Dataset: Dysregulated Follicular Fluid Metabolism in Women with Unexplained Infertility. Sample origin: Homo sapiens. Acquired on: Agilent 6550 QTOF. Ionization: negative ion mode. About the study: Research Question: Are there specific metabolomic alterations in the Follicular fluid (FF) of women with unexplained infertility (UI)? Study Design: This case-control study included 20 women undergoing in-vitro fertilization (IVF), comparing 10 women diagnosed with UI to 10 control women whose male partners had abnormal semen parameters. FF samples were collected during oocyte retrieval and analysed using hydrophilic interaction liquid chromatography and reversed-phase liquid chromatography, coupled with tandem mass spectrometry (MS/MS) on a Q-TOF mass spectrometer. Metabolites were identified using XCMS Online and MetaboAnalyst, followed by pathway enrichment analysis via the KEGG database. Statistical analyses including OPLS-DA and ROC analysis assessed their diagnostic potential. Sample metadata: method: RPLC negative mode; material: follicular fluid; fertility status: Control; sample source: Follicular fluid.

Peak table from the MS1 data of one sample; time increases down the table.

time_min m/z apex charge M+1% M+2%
11.63 796.6285 2.1e3 - - -
11.63 892.6218 1.7e3 - - -
11.63 281.2389 1.4e3 - - -
11.69 364.9924 1.6e3 - - -
11.69 588.3163 1.2e3 - - -
11.78 910.6283 2.3e3 - - -
11.78 920.6576 2.1e3 - - -
11.87 922.6711 1.7e3 - - -
11.92 771.6197 2.8e3 - - -
11.92 298.9898 2.5e3 - - -
11.92 912.6344 2.2e3 - - -
11.92 857.0003 1.2e3 - - -
11.99 330.9845 2.3e3 - - -
11.99 578.9980 1.8e3 - - -
11.99 913.6173 1.4e3 - - -
12.04 452.9883 2.5e3 - - -
12.04 798.6397 2.5e3 - - -
12.04 574.9950 1.8e3 - - -
12.13 262.0311 3.6e3 - - -
12.13 232.9826 2.5e3 - - -
12.13 263.0262 2.3e3 - - -
12.13 204.0116 1.9e3 - - -
12.13 841.0070 1.4e3 - - -
12.19 205.0059 3.6e3 - - -
12.19 240.9856 2.6e3 - - -
12.19 131.0089 2.1e3 - - -
12.19 200.9933 1.7e3 - - -
12.19 965.0081 1.2e3 - - -
12.24 159.0019 3.1e3 - - -
12.24 364.9858 2.7e3 - - -
12.24 262.9941 2.5e3 - - -
12.24 936.7269 2.2e3 - - -
12.24 260.9892 2.0e3 - - -
12.24 196.9890 1.8e3 - - -
12.24 206.9935 1.7e3 - - -
12.24 865.0021 1.6e3 - - -
12.24 829.0013 1.5e3 - - -
12.26 218.9826 2.6e3 - - -
12.26 632.9951 2.2e3 - - -
12.26 915.6164 1.6e3 - - -
12.26 881.5662 1.4e3 - - -
12.26 914.6390 1.4e3 - - -
12.33 799.6513 3.1e3 1 47 -
12.33 964.7539 2.8e3 1 62 -
12.33 508.9940 2.2e3 - - -
12.33 917.6256 1.8e3 - - -
12.33 819.0070 1.5e3 - - -
12.35 278.9847 3.0e3 - - -
12.35 879.5615 2.6e3 - - -
12.35 208.9978 1.6e3 - - -
12.35 873.0043 1.4e3 - - -
12.35 877.0056 1.3e3 - - -
12.40 268.9873 2.8e3 - - -
12.40 193.0809 2.4e3 - - -
12.41 602.9963 2.5e3 - - -
12.46 381.2712 2.0e3 - - -
12.46 595.4798 1.7e3 - - -
12.46 937.0109 1.6e3 - - -
12.46 309.1636 1.5e3 - - -
12.54 423.3171 3.5e3 - - -
12.54 542.8342 2.8e3 - - -
12.54 367.2551 2.8e3 - - -
12.54 753.0040 2.1e3 - - -
12.54 203.7933 2.0e3 - - -
12.54 194.9835 2.0e3 - - -
12.54 249.1433 1.8e3 - - -
12.61 210.9908 2.0e3 - - -
12.61 510.8719 1.5e3 - - -
12.65 336.9883 3.9e3 - - -
12.65 596.9972 2.9e3 - - -
12.65 238.9918 2.3e3 - - -
12.65 967.5546 2.2e3 - - -
12.65 949.0104 1.6e3 - - -
12.71 965.5485 2.4e3 - - -
12.71 910.6072 2.3e3 - - -
12.71 824.5872 2.0e3 - - -
12.71 576.7963 1.9e3 - - -
12.77 544.8321 2.7e3 - - -
12.77 508.8749 2.1e3 - - -
12.77 967.0126 1.8e3 - - -
12.77 578.7930 1.7e3 - - -
12.82 557.0005 2.8e3 - - -
12.82 835.0061 2.1e3 - - -
12.82 841.0006 1.9e3 - - -
12.82 506.8746 1.7e3 - - -
12.82 901.0074 1.7e3 - - -
12.82 947.0119 1.7e3 - - -
12.82 923.0105 1.6e3 - - -
12.82 957.0129 1.6e3 - - -
12.87 244.9967 3.2e3 - - -
12.87 586.9936 3.0e3 - - -
12.87 196.9967 2.9e3 - - -
12.87 552.9989 2.7e3 - - -
12.87 232.9974 2.3e3 - - -
12.87 167.0145 2.2e3 - - -
12.95 218.9880 3.2e3 - - -
12.95 963.0080 1.6e3 - - -
12.98 622.9969 3.1e3 - - -
12.98 208.9964 2.2e3 - - -
12.98 208.9798 2.1e3 - - -
13.04 270.9853 3.0e3 - - -
13.04 256.9869 3.0e3 - - -
13.04 875.0071 1.9e3 - - -
13.10 232.9802 3.7e3 - - -
13.10 364.9909 3.5e3 - - -
13.10 260.9905 3.4e3 - - -
13.10 833.0073 2.0e3 - - -
13.10 899.0098 1.7e3 - - -
13.14 230.9986 2.7e3 - - -
13.14 879.5451 2.4e3 - - -
13.14 540.8368 2.2e3 - - -
13.14 959.0163 1.7e3 - - -
13.18 851.5493 3.8e3 - - -
13.18 212.9958 2.3e3 - - -
13.18 602.5174 2.1e3 - - -
13.18 255.2263 1.7e3 - - -
13.18 919.0085 1.6e3 - - -
13.23 468.9948 3.7e3 - - -
13.23 250.9929 2.7e3 - - -
13.23 891.0093 1.9e3 - - -
13.23 134.8896 1.7e3 - - -
13.31 241.0013 2.6e3 - - -
13.31 627.5467 2.5e3 - - -
13.31 927.0081 1.8e3 - - -
13.36 244.9851 3.4e3 - - -
13.36 855.0067 2.3e3 - - -
13.36 799.0042 2.1e3 - - -
13.36 223.0153 2.1e3 - - -
13.36 923.0058 1.7e3 - - -
13.36 590.2455 1.7e3 - - -
13.36 929.0061 1.7e3 - - -
13.41 851.4803 3.3e3 - - -
13.41 911.0093 1.9e3 - - -
13.41 186.8692 1.8e3 - - -
13.41 939.0095 1.7e3 - - -
13.41 935.0085 1.7e3 - - -
13.41 953.0097 1.6e3 - - -
13.41 931.0080 1.6e3 - - -
13.48 262.9913 3.8e3 - - -
13.48 837.0055 2.2e3 - - -
13.48 800.5202 2.0e3 - - -
13.48 925.0084 1.7e3 - - -
13.48 933.0076 1.7e3 - - -
13.53 693.0000 2.8e3 - - -
13.53 193.0812 2.1e3 - - -
13.53 174.9942 1.9e3 - - -
13.60 626.9992 3.1e3 - - -
13.60 656.9958 2.9e3 - - -
13.60 737.0022 2.5e3 - - -
13.60 578.2889 2.1e3 - - -
13.60 905.0077 1.8e3 - - -
13.60 195.0006 1.6e3 - - -
13.60 961.0112 1.5e3 - - -
13.68 526.9962 3.2e3 - - -
13.68 238.9885 2.4e3 - - -
13.68 159.8437 2.0e3 - - -
13.74 766.5220 3.7e3 - - -
13.74 196.9902 2.5e3 - - -
13.74 777.0040 2.4e3 - - -
13.74 790.5160 1.8e3 - - -
13.83 538.9968 3.3e3 - - -
13.83 921.0074 2.0e3 - - -
13.83 740.5185 1.8e3 - - -
13.89 417.0622 2.3e3 - - -
13.89 934.4341 1.9e3 - - -
13.97 761.0031 2.6e3 - - -
13.97 767.5251 1.9e3 - - -
14.03 874.4732 3.6e3 - - -
14.03 206.9920 2.7e3 - - -
14.03 938.4590 1.6e3 - - -
14.12 869.5474 2.1e3 - - -
14.19 270.9755 3.2e3 - - -
14.27 386.9928 3.8e3 - - -
14.27 602.9970 3.2e3 - - -
14.27 917.0091 1.8e3 - - -
14.27 903.5060 1.6e3 - - -
14.36 346.9895 3.9e3 - - -
14.36 852.5571 3.2e3 - - -
14.36 879.5058 2.4e3 - - -
14.44 158.9820 1.8e3 - - -
14.51 312.9910 3.6e3 - - -
14.51 876.4782 3.5e3 - - -
14.51 168.8283 3.2e3 - - -
14.51 915.0100 2.1e3 - - -
14.51 937.0079 1.7e3 - - -
14.59 910.4332 2.4e3 - - -
14.59 815.0066 2.3e3 - - -
14.59 159.8420 2.2e3 - - -
14.59 508.8768 1.8e3 - - -
14.59 941.0076 1.8e3 - - -
14.59 943.0070 1.7e3 - - -
14.59 947.0099 1.7e3 - - -
14.70 678.9998 3.0e3 - - -
14.70 870.5457 2.4e3 - - -
14.70 925.0046 1.7e3 - - -
14.79 241.0027 2.6e3 - - -
14.79 797.0045 2.4e3 - - -
14.79 842.9979 1.9e3 - - -
14.79 979.0068 1.6e3 - - -
14.88 768.5244 2.5e3 - - -
14.88 188.9934 2.3e3 - - -
14.88 949.0058 1.8e3 - - -
14.88 951.0054 1.8e3 - - -
14.88 853.5620 1.7e3 - - -
14.96 238.9904 2.5e3 - - -
14.96 196.9959 2.4e3 - - -
14.96 862.5221 2.0e3 - - -
14.96 912.4424 1.9e3 - - -
14.96 898.4733 1.9e3 - - -
14.96 735.5072 1.7e3 - - -
15.06 198.9883 2.9e3 - - -
15.06 904.5048 2.1e3 - - -
15.06 971.0091 1.6e3 - - -
15.12 464.9935 3.7e3 - - -
15.12 848.5631 3.5e3 - - -
15.12 502.9951 3.3e3 - - -
15.12 244.9962 3.1e3 - - -
15.12 233.8586 2.5e3 - - -
15.19 857.6582 3.6e3 - - -
15.19 856.5769 3.5e3 - - -
15.19 931.0057 1.6e3 - - -
15.27 868.5434 3.5e3 - - -
15.27 234.9909 2.8e3 - - -
15.27 908.4328 2.2e3 - - -
15.27 878.5734 2.1e3 - - -
15.27 939.0070 1.9e3 - - -
15.37 320.9823 3.7e3 - - -
15.37 927.0057 1.6e3 - - -
15.44 902.4964 2.9e3 - - -
15.44 880.5075 2.8e3 - - -
15.44 936.4516 2.2e3 - - -
15.52 832.5810 2.8e3 - - -
15.52 574.4870 1.7e3 - - -
15.59 899.0053 1.7e3 - - -
15.69 208.9973 2.3e3 - - -
15.69 238.9875 2.3e3 - - -
15.77 797.5189 2.4e3 - - -
15.77 903.0078 2.1e3 - - -
15.77 887.0046 2.0e3 - - -
15.77 770.5463 1.9e3 - - -
15.92 206.9897 2.9e3 - - -
15.92 268.7936 2.0e3 - - -
15.97 167.0146 1.9e3 - - -
15.99 154.9225 2.5e3 - - -
16.03 743.5274 2.5e3 - - -
16.03 865.0071 2.1e3 - - -
16.03 937.0070 1.9e3 - - -
16.09 150.8831 2.1e3 - - -
16.09 851.0063 1.9e3 - - -
16.09 925.0064 1.7e3 - - -
16.22 271.8275 3.2e3 - - -
16.22 907.5822 1.7e3 - - -
16.22 951.0002 1.7e3 - - -
16.42 172.8275 2.6e3 - - -
16.42 132.8813 2.6e3 - - -
16.42 193.8506 1.7e3 - - -
16.47 269.8314 3.5e3 - - -
16.47 256.7600 2.9e3 - - -
16.47 170.8276 2.7e3 - - -
16.47 235.8518 2.5e3 - - -
16.47 141.8852 2.1e3 - - -
16.53 233.8582 3.7e3 - - -
16.53 584.2470 3.1e3 - - -
16.53 122.8898 2.8e3 - - -
16.59 294.9853 3.8e3 - - -
16.59 835.6246 2.2e3 - - -
16.59 166.9186 1.9e3 - - -
16.59 767.5306 1.8e3 - - -
16.66 674.9983 3.8e3 - - -
16.66 721.0005 3.7e3 - - -
16.66 723.0007 3.7e3 - - -
16.66 747.0012 3.6e3 - - -
16.66 152.9920 3.5e3 - - -
16.66 773.0022 3.5e3 - - -
16.66 717.0004 3.5e3 - - -
16.66 703.0002 3.4e3 - - -
16.66 741.0019 3.4e3 - - -
16.66 819.0034 3.3e3 - - -
16.66 203.7931 3.3e3 - - -
16.66 787.0016 3.3e3 - - -
16.66 776.9995 3.3e3 - - -
16.66 793.0027 3.2e3 - - -
16.66 815.0023 3.1e3 - - -
16.66 206.9924 3.1e3 - - -
16.66 174.9931 3.1e3 - - -
16.66 749.0007 3.1e3 - - -
16.66 841.0053 2.8e3 - - -
16.66 143.8607 2.6e3 - - -
16.66 765.5458 2.2e3 - - -
16.76 745.0004 3.8e3 - - -
16.76 685.0008 3.8e3 - - -
16.76 238.9905 3.8e3 - - -
16.76 638.9972 3.7e3 - - -
16.76 829.0037 3.7e3 - - -
16.76 731.0001 3.7e3 - - -
16.76 763.0022 3.6e3 - - -
16.76 743.0019 3.6e3 - - -
16.76 801.0033 3.6e3 - - -
16.76 855.6422 3.5e3 - - -
16.76 811.0035 3.4e3 - - -
16.76 759.0033 3.4e3 - - -
16.76 739.0000 3.4e3 - - -
16.76 817.0053 3.4e3 - - -
16.76 132.9865 3.3e3 - - -
16.76 851.0038 3.3e3 - - -
16.76 805.0036 3.3e3 - - -
16.76 176.9924 3.2e3 - - -
16.76 144.9879 3.1e3 - - -
16.76 859.6664 3.0e3 - - -
16.76 835.0036 3.0e3 - - -
16.76 853.0059 3.0e3 - - -
16.76 861.0013 2.9e3 - - -
16.76 856.5848 2.7e3 - - -
16.76 829.6283 2.6e3 - - -
16.76 164.9922 2.5e3 - - -
16.84 687.5293 3.4e3 - - -
16.84 735.5059 2.8e3 - - -
16.84 745.5352 2.6e3 - - -
16.91 143.9276 2.3e3 - - -
16.91 219.0206 2.2e3 - - -
16.91 170.8644 1.9e3 - - -
16.91 168.8668 1.8e3 - - -
16.91 183.8740 1.8e3 - - -
16.91 125.8688 1.7e3 - - -
16.91 452.2673 1.5e3 - - -
16.91 181.8332 1.5e3 - - -
16.98 179.8358 3.8e3 - - -
16.98 616.2777 3.6e3 - - -
16.98 612.3171 3.4e3 - - -
16.98 590.3311 3.3e3 - - -
16.98 189.8633 3.1e3 - - -
16.98 478.2833 2.7e3 - - -
16.98 552.2953 2.7e3 - - -
16.98 283.2557 2.4e3 - - -
16.98 604.2893 2.4e3 - - -
16.98 582.3055 2.1e3 - - -
16.98 502.2596 1.8e3 - - -
16.98 159.8728 1.8e3 - - -
16.98 648.2018 1.5e3 - - -
16.98 646.2041 1.5e3 - - -
16.98 636.2455 1.5e3 - - -
16.98 642.1875 1.3e3 - - -
16.98 279.2245 1.2e3 - - -
16.98 124.8868 9.5e2 - - -
17.14 132.8639 2.1e3 - - -
17.14 154.9226 1.3e3 - - -
17.21 265.8428 2.4e3 - - -
17.21 264.8490 1.0e3 - - -
17.26 263.8445 3.0e3 - - -
17.26 188.9930 4.9e2 - - -
17.27 299.8210 8.0e2 - - -
17.27 237.0851 5.0e2 - - -
17.27 126.8991 4.7e2 - - -
17.32 168.8302 1.2e3 - - -
17.32 262.8497 8.8e2 - - -
17.32 165.9896 8.1e2 - - -
17.32 164.9903 5.5e2 - - -
17.32 137.0191 5.5e2 - - -
17.36 208.9878 8.2e2 - - -
17.36 147.9825 5.2e2 - - -
17.36 191.9890 4.7e2 - - -
17.36 211.9931 3.9e2 - - -
17.39 122.9799 1.6e3 - - -
17.39 186.9494 1.6e3 - - -
17.39 148.9779 1.3e3 - - -
17.39 149.9781 1.1e3 - - -
17.39 176.9750 1.0e3 - - -
17.39 136.8587 8.9e2 - - -
17.39 262.9308 8.1e2 - - -
17.39 226.9559 7.7e2 - - -
17.39 139.9500 6.5e2 - - -
17.39 185.0000 4.9e2 - - -
17.39 240.9854 4.2e2 - - -
17.39 145.9846 3.5e2 - - -
17.39 167.9871 2.6e2 - - -
17.41 132.9157 3.3e3 - - -
17.41 140.9473 2.9e3 - - -
17.41 168.9826 1.1e3 - - -
17.41 138.9499 1.0e3 - - -
17.41 301.8186 9.9e2 - - -
17.41 106.9860 4.0e2 - - -
17.45 178.9711 3.0e3 - - -
17.45 200.9564 2.6e3 - - -
17.45 158.9150 2.2e3 - - -
17.45 134.9122 2.0e3 - - -
17.45 196.9380 1.6e3 - - -
17.45 228.9544 1.5e3 - - -
17.45 124.9767 1.0e3 - - -
17.45 192.8820 9.5e2 - - -
17.45 166.9449 9.3e2 - - -
17.45 252.8911 8.4e2 - - -
17.45 190.8843 8.0e2 - - -
17.45 217.8436 8.0e2 - - -
17.45 186.9097 7.4e2 - - -
17.45 212.9501 6.8e2 - - -
17.45 266.8466 5.9e2 - - -
17.45 178.9192 5.6e2 - - -
17.45 258.8115 5.3e2 - - -
17.45 237.9934 4.4e2 - - -
17.45 100.9519 3.3e2 - - -
